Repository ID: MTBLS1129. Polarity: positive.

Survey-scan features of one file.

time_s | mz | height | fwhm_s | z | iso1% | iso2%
20 | 193.036 | 3.3e3 | 1 | - | - | -
20 | 702.871 | 2.3e4 | 1 | - | - | -
20 | 634.881 | 2.3e4 | 1 | - | - | -
20 | 954.758 | 2.1e4 | 1 | - | - | -
20 | 216.014 | 2.0e4 | 2 | - | - | -
20 | 310.915 | 2.0e4 | 1 | - | - | -
20 | 260.899 | 2.0e4 | 2 | - | - | -
20 | 922.809 | 1.7e4 | 1 | - | - | -
20 | 200.040 | 1.6e4 | 2 | - | - | -
20 | 770.859 | 1.6e4 | 1 | - | - | -
20 | 766.763 | 1.5e4 | 1 | - | - | -
20 | 480.837 | 1.4e4 | 1 | - | - | -
20 | 834.754 | 1.4e4 | 1 | - | - | -
20 | 90.976 | 1.2e4 | 2 | - | - | -
20 | 342.862 | 1.2e4 | 1 | - | - | -
20 | 276.872 | 1.1e4 | 1 | - | - | -
20 | 124.922 | 1.1e4 | 1 | - | - | -
20 | 698.778 | 1.1e4 | 1 | - | - | -
20 | 970.732 | 1.1e4 | 1 | - | - | -
20 | 171.148 | 1.0e4 | 2 | - | - | -
20 | 736.817 | 9.1e3 | 1 | - | - | -
20 | 990.796 | 9.0e3 | 1 | - | - | -
20 | 616.814 | 7.4e3 | 1 | - | - | -
20 | 548.827 | 7.1e3 | 1 | - | - | -
20 | 412.849 | 7.0e3 | 1 | - | - | -
20 | 804.806 | 6.8e3 | 1 | - | - | -
20 | 820.776 | 6.5e3 | 1 | - | - | -
20 | 294.940 | 6.2e3 | 1 | - | - | -
20 | 516.878 | 5.6e3 | 1 | - | - | -
20 | 336.846 | 5.6e3 | 1 | - | - | -
20 | 351.989 | 5.5e3 | 1 | - | - | -
20 | 355.060 | 5.3e3 | 1 | - | - | -
20 | 888.773 | 5.2e3 | 1 | - | - | -
20 | 578.941 | 5.2e3 | 1 | - | - | -
20 | 720.845 | 5.0e3 | 1 | - | - | -
20 | 515.884 | 5.0e3 | 1 | - | - | -
20 | 176.937 | 4.4e3 | 1 | - | - | -
20 | 860.767 | 4.1e3 | 1 | - | - | -
20 | 776.807 | 4.1e3 | 2 | - | - | -
20 | 336.018 | 3.8e3 | 1 | - | - | -
20 | 555.956 | 3.7e3 | 1 | - | - | -
20 | 792.771 | 3.2e3 | 1 | - | - | -
20 | 206.886 | 2.0e4 | 2 | - | - | -
20 | 494.814 | 1.8e4 | 1 | - | - | -
20 | 371.033 | 9.4e3 | 1 | - | - | -
20 | 491.891 | 6.5e3 | 1 | - | - | -
20 | 231.988 | 5.4e3 | 1 | - | - | -
21 | 165.986 | 1.3e4 | 1 | - | - | -
21 | 239.921 | 1.2e4 | 1 | - | - | -
21 | 150.013 | 8.8e3 | 2 | - | - | -
21 | 197.101 | 5.9e3 | 2 | - | - | -
21 | 120.003 | 5.1e3 | 1 | - | - | -
21 | 213.074 | 3.8e3 | 2 | - | - | -
21 | 179.091 | 3.7e3 | 2 | - | - | -
21 | 201.934 | 1.5e4 | 1 | - | - | -
21 | 196.877 | 7.9e3 | 2 | - | - | -
21 | 180.002 | 5.1e3 | 1 | - | - | -
21 | 177.024 | 3.7e3 | 1 | - | - | -
21 | 156.076 | 1.9e4 | 1 | - | - | -
21 | 185.959 | 1.6e4 | 2 | - | - | -
21 | 180.904 | 1.5e4 | 2 | - | - | -
21 | 164.929 | 1.5e4 | 2 | - | - | -
21 | 110.069 | 1.1e4 | 2 | - | - | -
21 | 332.987 | 9.4e3 | 1 | - | - | -
21 | 169.059 | 7.6e3 | 1 | - | - | -
21 | 348.961 | 6.6e3 | 1 | - | - | -
21 | 151.046 | 5.8e3 | 1 | - | - | -
21 | 399.146 | 4.6e3 | 1 | - | - | -
21 | 361.001 | 3.7e3 | 2 | - | - | -
22 | 192.023 | 1.3e4 | 2 | - | - | -
22 | 137.070 | 8.4e3 | 2 | - | - | -
22 | 222.028 | 7.1e3 | 2 | - | - | -
22 | 305.003 | 7.0e3 | 2 | - | - | -
22 | 84.043 | 6.5e3 | 2 | - | - | -
22 | 320.975 | 4.0e3 | 2 | - | - | -
22 | 425.878 | 3.8e3 | 1 | - | - | -
22 | 142.948 | 3.7e3 | 3 | - | - | -
22 | 253.007 | 3.6e3 | 2 | - | - | -
22 | 409.904 | 3.5e3 | 1 | - | - | -
22 | 298.996 | 3.5e3 | 2 | - | - | -
22 | 346.029 | 3.2e3 | 2 | - | - | -
22 | 148.060 | 2.1e4 | 2 | - | - | -
22 | 159.076 | 2.0e4 | 2 | - | - | -
22 | 381.081 | 1.2e4 | 2 | 1 | 15 | 9
22 | 221.187 | 1.2e4 | 2 | - | - | -
22 | 219.047 | 9.7e3 | 2 | - | - | -
22 | 324.048 | 8.3e3 | 1 | - | - | -
22 | 193.154 | 6.4e3 | 1 | - | - | -
22 | 489.118 | 4.7e3 | 2 | - | - | -
22 | 511.101 | 3.1e3 | 2 | - | - | -
22 | 257.148 | 1.1e4 | 2 | - | - | -
22 | 323.220 | 4.0e3 | 2 | - | - | -
22 | 140.067 | 3.9e3 | 3 | - | - | -
22 | 344.086 | 3.5e3 | 2 | - | - | -
22 | 80.972 | 3.0e3 | 2 | - | - | -
22 | 114.065 | 8.9e3 | 2 | - | - | -
22 | 284.054 | 4.6e3 | 1 | - | - | -
22 | 730.244 | 3.4e3 | 2 | 1 | 27 | -
23 | 274.093 | 2.3e4 | 3 | 1 | 11 | -
23 | 129.065 | 1.3e4 | 2 | - | - | -
23 | 348.070 | 9.7e3 | 3 | 1 | 8 | -
23 | 354.078 | 8.4e3 | 2 | - | - | -
23 | 370.055 | 5.9e3 | 3 | - | - | -
23 | 527.162 | 5.5e3 | 2 | 1 | 22 | -
23 | 154.058 | 4.1e3 | 2 | - | - | -
23 | 310.114 | 4.1e3 | 2 | - | - | -
23 | 228.978 | 3.8e3 | 2 | - | - | -
23 | 156.041 | 3.4e3 | 2 | - | - | -
23 | 449.080 | 1.6e4 | 2 | - | - | -
23 | 269.234 | 1.1e4 | 2 | - | - | -
23 | 138.054 | 1.0e4 | 2 | - | - | -
23 | 292.104 | 8.5e3 | 2 | 1 | 15 | -
23 | 260.053 | 7.3e3 | 2 | - | - | -
23 | 465.054 | 6.6e3 | 2 | - | - | -
23 | 369.253 | 5.7e3 | 2 | - | - | -
23 | 406.133 | 5.6e3 | 3 | - | - | -
23 | 568.190 | 5.4e3 | 3 | 1 | 26 | -
23 | 186.076 | 5.2e3 | 2 | - | - | -
23 | 298.053 | 3.9e3 | 1 | - | - | -
23 | 177.006 | 3.8e3 | 2 | - | - | -
23 | 487.033 | 3.4e3 | 2 | - | - | -
23 | 100.075 | 3.1e3 | 2 | - | - | -
23 | 689.215 | 1.6e4 | 2 | 1 | 28 | -
23 | 144.101 | 1.6e4 | 2 | - | - | -
23 | 314.088 | 6.2e3 | 3 | - | - | -
23 | 851.276 | 5.9e3 | 2 | - | - | -
23 | 324.055 | 5.5e3 | 1 | - | - | -
23 | 102.089 | 5.2e3 | 1 | - | - | -
23 | 272.173 | 5.2e3 | 2 | - | - | -
23 | 705.193 | 3.8e3 | 2 | 1 | 33 | -
23 | 366.141 | 2.8e3 | 1 | - | - | -
24 | 217.068 | 1.1e4 | 2 | - | - | -
24 | 112.049 | 6.3e3 | 2 | - | - | -
24 | 176.126 | 5.9e3 | 2 | 1 | 13 | -
24 | 361.185 | 5.7e3 | 2 | - | - | -
24 | 282.119 | 5.6e3 | 2 | - | - | -
24 | 297.175 | 4.6e3 | 1 | - | - | -
24 | 150.076 | 2.8e3 | 1 | - | - | -
24 | 192.159 | 8.8e3 | 2 | - | - | -
24 | 192.031 | 7.9e3 | 1 | - | - | -
24 | 173.091 | 5.1e3 | 2 | - | - | -
24 | 199.188 | 4.2e3 | 13 | - | - | -
24 | 223.962 | 3.8e3 | 7 | - | - | -
24 | 275.933 | 3.2e3 | 3 | - | - | -
25 | 204.380 | 2.3e4 | 2 | - | - | -
25 | 145.048 | 1.3e4 | 2 | - | - | -
25 | 131.928 | 6.6e3 | 9 | - | - | -
25 | 161.979 | 6.1e3 | 8 | 1 | 15 | 24
25 | 115.956 | 4.5e3 | 6 | - | - | -
25 | 207.986 | 3.5e3 | 8 | - | - | -
25 | 141.002 | 8.6e3 | 9 | - | - | -
25 | 172.956 | 8.0e3 | 9 | - | - | -
25 | 193.930 | 5.9e3 | 8 | - | - | -
25 | 204.997 | 4.7e3 | 7 | - | - | -
26 | 136.930 | 1.8e4 | 9 | - | - | -
26 | 229.152 | 4.9e3 | 3 | - | - | -
26 | 233.915 | 3.0e3 | 7 | - | - | -
26 | 218.983 | 1.0e4 | 6 | - | - | -
26 | 265.023 | 9.9e3 | 10 | - | - | -
26 | 130.525 | 3.5e3 | 8 | - | - | -
26 | 245.917 | 3.0e3 | 7 | - | - | -
26 | 185.114 | 5.8e3 | 7 | - | - | -
26 | 179.990 | 3.3e3 | 9 | - | - | -
26 | 95.049 | 3.2e3 | 5 | - | - | -
26 | 165.046 | 2.9e3 | 2 | 2 | 19 | -
27 | 174.954 | 3.2e3 | 7 | - | - | -
27 | 139.530 | 3.2e3 | 8 | - | - | -
27 | 218.151 | 9.2e3 | 8 | 1 | 13 | -
27 | 195.968 | 1.6e4 | 9 | - | - | -
27 | 188.175 | 3.5e3 | 7 | - | - | -
28 | 203.221 | 3.8e3 | 7 | - | - | -
28 | 261.908 | 2.9e3 | 4 | - | - | -
28 | 270.952 | 2.8e3 | 3 | - | - | -
29 | 176.554 | 3.0e3 | 8 | - | - | -
30 | 139.986 | 4.1e3 | 5 | - | - | -
30 | 112.977 | 3.8e3 | 6 | - | - | -
30 | 126.989 | 3.8e3 | 8 | - | - | -
30 | 307.912 | 3.1e3 | 5 | - | - | -
30 | 128.949 | 1.8e4 | 8 | - | - | -
30 | 165.046 | 4.3e3 | 4 | 2 | 19 | -
31 | 160.986 | 5.6e3 | 5 | - | - | -
31 | 123.040 | 5.3e3 | 7 | - | - | -
31 | 112.006 | 4.0e3 | 7 | - | - | -
31 | 111.009 | 3.4e3 | 7 | - | - | -
31 | 232.927 | 3.2e3 | 6 | - | - | -
31 | 146.027 | 8.6e3 | 3 | - | - | -
31 | 192.032 | 8.2e3 | 2 | - | - | -
31 | 159.968 | 7.4e3 | 5 | - | - | -
31 | 184.002 | 3.2e3 | 2 | - | - | -
31 | 176.554 | 3.0e3 | 8 | - | - | -
31 | 77.038 | 1.4e4 | 1 | - | - | -
31 | 231.908 | 9.1e3 | 2 | - | - | -
31 | 151.035 | 7.9e3 | 7 | - | - | -
31 | 280.096 | 7.1e3 | 3 | - | - | -
31 | 88.026 | 4.0e3 | 2 | - | - | -
31 | 229.145 | 3.9e3 | 2 | - | - | -
32 | 160.133 | 1.2e4 | 2 | 1 | 9 | -
32 | 167.012 | 8.3e3 | 8 | - | - | -
32 | 182.985 | 4.6e3 | 7 | - | - | -
32 | 139.017 | 4.6e3 | 5 | - | - | -
32 | 216.086 | 3.1e3 | 6 | - | - | -
32 | 202.039 | 7.4e3 | 2 | - | - | -
32 | 118.085 | 5.4e3 | 1 | - | - | -
32 | 196.985 | 9.1e3 | 2 | - | - | -
32 | 434.118 | 3.9e3 | 2 | - | - | -
33 | 112.050 | 9.6e3 | 2 | - | - | -
33 | 361.183 | 7.0e3 | 2 | - | - | -
33 | 368.991 | 6.4e3 | 1 | - | - | -
33 | 130.085 | 4.5e3 | 4 | - | - | -
33 | 186.111 | 4.3e3 | 2 | - | - | -
33 | 244.078 | 4.1e3 | 2 | - | - | -
33 | 371.113 | 4.0e3 | 2 | - | - | -
33 | 261.057 | 3.2e3 | 4 | - | - | -
33 | 346.035 | 3.1e3 | 5 | - | - | -
33 | 192.158 | 6.1e3 | 2 | - | - | -
33 | 247.060 | 4.9e3 | 2 | - | - | -
33 | 324.062 | 3.3e3 | 3 | - | - | -
33 | 296.131 | 3.3e3 | 2 | - | - | -
33 | 265.023 | 2.0e4 | 4 | - | - | -
33 | 136.023 | 1.9e4 | 2 | - | - | -
33 | 309.049 | 1.9e4 | 2 | 1 | 8 | -
33 | 203.041 | 1.6e4 | 2 | - | - | -
33 | 119.017 | 1.5e4 | 2 | - | - | -
33 | 278.054 | 1.2e4 | 1 | - | - | -
33 | 154.035 | 8.3e3 | 3 | - | - | -
33 | 173.011 | 7.8e3 | 2 | - | - | -
33 | 218.148 | 6.5e3 | 3 | - | - | -
33 | 353.012 | 6.5e3 | 2 | - | - | -
33 | 146.996 | 5.4e3 | 3 | - | - | -
33 | 354.937 | 4.1e3 | 3 | - | - | -
33 | 249.046 | 4.0e3 | 3 | - | - | -
33 | 248.939 | 3.7e3 | 2 | - | - | -
33 | 395.032 | 3.6e3 | 3 | - | - | -
33 | 171.537 | 3.1e3 | 3 | - | - | -
34 | 226.958 | 2.0e4 | 3 | - | - | -
34 | 459.010 | 7.2e3 | 2 | 1 | 16 | -
34 | 154.990 | 6.8e3 | 165 | - | - | -
34 | 316.986 | 6.7e3 | 3 | - | - | -
34 | 191.980 | 6.6e3 | 3 | - | - | -
34 | 365.007 | 6.1e3 | 3 | 1 | 13 | -
34 | 174.002 | 5.9e3 | 3 | - | - | -
34 | 377.023 | 5.9e3 | 2 | 1 | 24 | 23
34 | 211.035 | 5.4e3 | 2 | - | - | -
34 | 297.014 | 5.2e3 | 2 | - | - | -
34 | 180.542 | 4.8e3 | 3 | - | - | -
34 | 267.979 | 4.7e3 | 3 | - | - | -
34 | 185.028 | 4.3e3 | 1 | - | - | -
34 | 408.972 | 3.9e3 | 2 | - | - | -
34 | 293.071 | 3.5e3 | 2 | - | - | -
34 | 315.021 | 3.4e3 | 2 | - | - | -
34 | 285.992 | 3.1e3 | 2 | - | - | -
34 | 204.380 | 2.2e4 | 2 | - | - | -
34 | 145.048 | 1.4e4 | 3 | - | - | -
34 | 393.000 | 1.1e4 | 3 | 1 | 12 | -
34 | 183.006 | 7.7e3 | 3 | - | - | -
34 | 144.102 | 5.7e3 | 2 | - | - | -
34 | 247.057 | 5.0e3 | 2 | - | - | -
34 | 244.968 | 4.7e3 | 3 | - | - | -
34 | 230.001 | 4.6e3 | 2 | - | - | -
34 | 466.942 | 3.5e3 | 2 | - | - | -
34 | 339.005 | 3.5e3 | 3 | 2 | 39 | -
34 | 172.044 | 3.5e3 | 3 | - | - | -
34 | 414.980 | 3.5e3 | 3 | - | - | -
34 | 482.913 | 3.3e3 | 3 | 1 | 21 | -
34 | 203.520 | 3.2e3 | 3 | - | - | -
34 | 520.982 | 3.1e3 | 3 | - | - | -
34 | 158.505 | 9.1e3 | 3 | - | - | -
34 | 167.509 | 8.2e3 | 3 | - | - | -
34 | 320.980 | 4.5e3 | 3 | - | - | -
34 | 388.075 | 3.1e3 | 3 | - | - | -
34 | 441.108 | 2.9e3 | 2 | - | - | -
34 | 302.969 | 1.2e4 | 4 | 1 | 11 | -
34 | 362.009 | 3.7e3 | 4 | - | - | -
35 | 317.978 | 3.1e3 | 5 | - | - | -
36 | 193.002 | 1.2e4 | 5 | - | - | -
36 | 308.090 | 1.1e4 | 3 | - | - | -
36 | 237.989 | 1.1e4 | 3 | - | - | -
36 | 258.943 | 7.7e3 | 6 | - | - | -
36 | 231.095 | 3.2e3 | 3 | - | - | -
36 | 119.035 | 2.3e4 | 3 | - | - | -
36 | 205.021 | 8.3e3 | 2 | - | - | -
36 | 295.063 | 7.2e3 | 4 | - | - | -
36 | 272.963 | 5.7e3 | 3 | - | - | -
36 | 117.519 | 5.3e3 | 3 | - | - | -
36 | 108.513 | 3.5e3 | 3 | - | - | -
36 | 295.068 | 7.0e3 | 3 | 1 | 16 | -
36 | 231.098 | 3.6e3 | 2 | - | - | -
36 | 239.006 | 3.5e3 | 3 | - | - | -
37 | 172.955 | 3.1e3 | 17 | - | - | -
38 | 166.070 | 3.3e3 | 3 | - | - | -
38 | 229.152 | 9.5e3 | 3 | - | - | -
38 | 130.015 | 2.8e3 | 4 | - | - | -
39 | 229.155 | 9.9e3 | 3 | - | - | -
39 | 128.951 | 1.9e4 | 178 | - | - | -
39 | 185.023 | 4.6e3 | 3 | - | - | -
40 | 255.945 | 5.0e3 | 3 | - | - | -
40 | 216.089 | 3.0e3 | 3 | - | - | -
40 | 257.979 | 3.5e3 | 4 | - | - | -
40 | 150.076 | 1.2e4 | 3 | - | - | -
41 | 136.014 | 1.3e4 | 3 | - | - | -
41 | 348.069 | 1.1e4 | 4 | 1 | 12 | -
41 | 255.003 | 6.4e3 | 3 | - | - | -
41 | 250.022 | 4.9e3 | 2 | - | - | -
41 | 130.049 | 4.4e3 | 3 | - | - | -
41 | 320.943 | 4.3e3 | 4 | - | - | -
41 | 232.010 | 4.0e3 | 4 | - | - | -
41 | 125.516 | 4.0e3 | 3 | - | - | -
42 | 241.156 | 7.6e3 | 3 | - | - | -
42 | 296.031 | 3.2e3 | 4 | - | - | -
43 | 218.148 | 7.3e3 | 3 | - | - | -
43 | 112.977 | 4.3e3 | 13 | - | - | -
43 | 167.548 | 3.4e3 | 15 | - | - | -
44 | 281.086 | 5.5e3 | 4 | - | - | -
44 | 239.962 | 2.9e3 | 4 | - | - | -
44 | 146.975 | 2.8e3 | 5 | - | - | -
45 | 255.945 | 6.4e3 | 3 | 1 | 21 | -
45 | 248.149 | 1.0e4 | 6 | - | - | -
45 | 182.985 | 4.0e3 | 14 | - | - | -
45 | 231.904 | 3.7e3 | 2 | - | - | -
45 | 130.015 | 3.3e3 | 2 | - | - | -
45 | 216.086 | 2.9e3 | 3 | - | - | -
45 | 203.034 | 7.0e3 | 12 | - | - | -
45 | 257.979 | 4.6e3 | 3 | - | - | -
46 | 185.115 | 5.1e3 | 8 | - | - | -
46 | 145.001 | 3.5e3 | 17 | - | - | -
46 | 231.907 | 3.8e3 | 2 | - | - | -
47 | 273.955 | 9.5e3 | 15 | - | - | -
47 | 129.979 | 3.5e3 | 2 | - | - | -
47 | 241.979 | 3.2e3 | 2 | - | - | -
47 | 255.010 | 3.1e3 | 2 | - | - | -
48 | 96.961 | 2.9e3 | 95 | - | - | -
48 | 159.968 | 1.1e4 | 80 | - | - | -
48 | 162.007 | 3.9e3 | 16 | - | - | -
49 | 255.010 | 3.4e3 | 8 | - | - | -
50 | 152.056 | 9.9e3 | 8 | - | - | -
50 | 203.006 | 9.4e3 | 3 | - | - | -
50 | 181.025 | 4.7e3 | 4 | - | - | -
50 | 236.995 | 3.7e3 | 3 | - | - | -
50 | 329.027 | 2.1e4 | 5 | 1 | 13 | -
50 | 239.966 | 3.1e3 | 6 | - | - | -
50 | 162.529 | 5.3e3 | 6 | - | - | -
50 | 313.052 | 3.9e3 | 5 | 1 | 25 | -
50 | 241.976 | 3.1e3 | 15 | - | - | -
51 | 113.034 | 7.8e3 | 5 | - | - | -
51 | 171.534 | 6.5e3 | 6 | - | - | -
51 | 346.017 | 2.8e3 | 6 | - | - | -
51 | 213.122 | 5.5e3 | 5 | - | - | -
51 | 261.057 | 4.8e3 | 5 | - | - | -
51 | 156.980 | 2.9e3 | 3 | - | - | -
52 | 220.023 | 6.0e3 | 47 | - | - | -
52 | 283.020 | 5.7e3 | 5 | - | - | -
52 | 241.156 | 3.5e3 | 4 | - | - | -
52 | 121.064 | 3.5e3 | 4 | - | - | -
52 | 266.033 | 1.7e4 | 4 | - | - | -
52 | 95.049 | 1.5e4 | 5 | - | - | -
52 | 91.054 | 1.2e4 | 4 | 1 | 8 | -
52 | 317.996 | 4.3e3 | 3 | - | - | -
52 | 301.074 | 3.1e3 | 9 | - | - | -
53 | 236.999 | 3.9e3 | 2 | - | - | -
53 | 349.982 | 3.3e3 | 5 | - | - | -
53 | 162.005 | 3.5e3 | 3 | - | - | -
53 | 130.015 | 3.5e3 | 8 | - | - | -
54 | 137.045 | 5.7e3 | 5 | - | - | -
54 | 231.907 | 4.3e3 | 6 | - | - | -
54 | 236.995 | 3.7e3 | 3 | - | - | -
54 | 273.955 | 9.7e3 | 2 | - | - | -
55 | 230.187 | 1.5e4 | 2 | 1 | 14 | -
55 | 216.053 | 1.1e4 | 3 | - | - | -
55 | 86.096 | 1.0e4 | 3 | 1 | 8 | -
55 | 272.936 | 3.7e3 | 3 | - | - | -
56 | 132.101 | 1.1e4 | 3 | - | - | -
56 | 248.149 | 1.2e4 | 6 | 1 | 12 | -
57 | 236.999 | 3.6e3 | 3 | - | - | -
57 | 273.951 | 1.1e4 | 3 | - | - | -
57 | 195.963 | 5.0e3 | 27 | - | - | -
57 | 274.965 | 2.9e3 | 13 | - | - | -
57 | 257.979 | 5.7e3 | 5 | - | - | -
57 | 112.006 | 4.4e3 | 77 | - | - | -
58 | 257.975 | 5.5e3 | 14 | - | - | -
58 | 272.933 | 4.2e3 | 17 | - | - | -
58 | 218.974 | 4.0e3 | 5 | - | - | -
58 | 357.076 | 3.3e3 | 32 | - | - | -
58 | 325.916 | 2.8e3 | 15 | - | - | -
58 | 176.037 | 4.2e3 | 4 | - | - | -
58 | 169.044 | 3.3e3 | 26 | - | - | -
58 | 239.966 | 3.2e3 | 6 | - | - | -
59 | 255.010 | 3.1e3 | 6 | - | - | -
60 | 300.005 | 5.8e3 | 4 | - | - | -
60 | 234.065 | 5.8e3 | 2 | - | - | -
60 | 318.015 | 3.4e3 | 2 | - | - | -
61 | 86.096 | 1.9e4 | 2 | 1 | 5 | -
61 | 234.062 | 5.3e3 | 3 | - | - | -
61 | 275.090 | 5.0e3 | 4 | - | - | -
61 | 301.142 | 4.1e3 | 2 | - | - | -
61 | 319.153 | 4.0e3 | 3 | - | - | -
61 | 359.042 | 3.2e3 | 4 | - | - | -
61 | 141.000 | 2.1e4 | 2 | - | - | -
61 | 77.038 | 1.6e4 | 2 | - | - | -
61 | 198.940 | 1.6e4 | 1 | - | - | -
61 | 318.879 | 1.3e4 | 2 | - | - | -
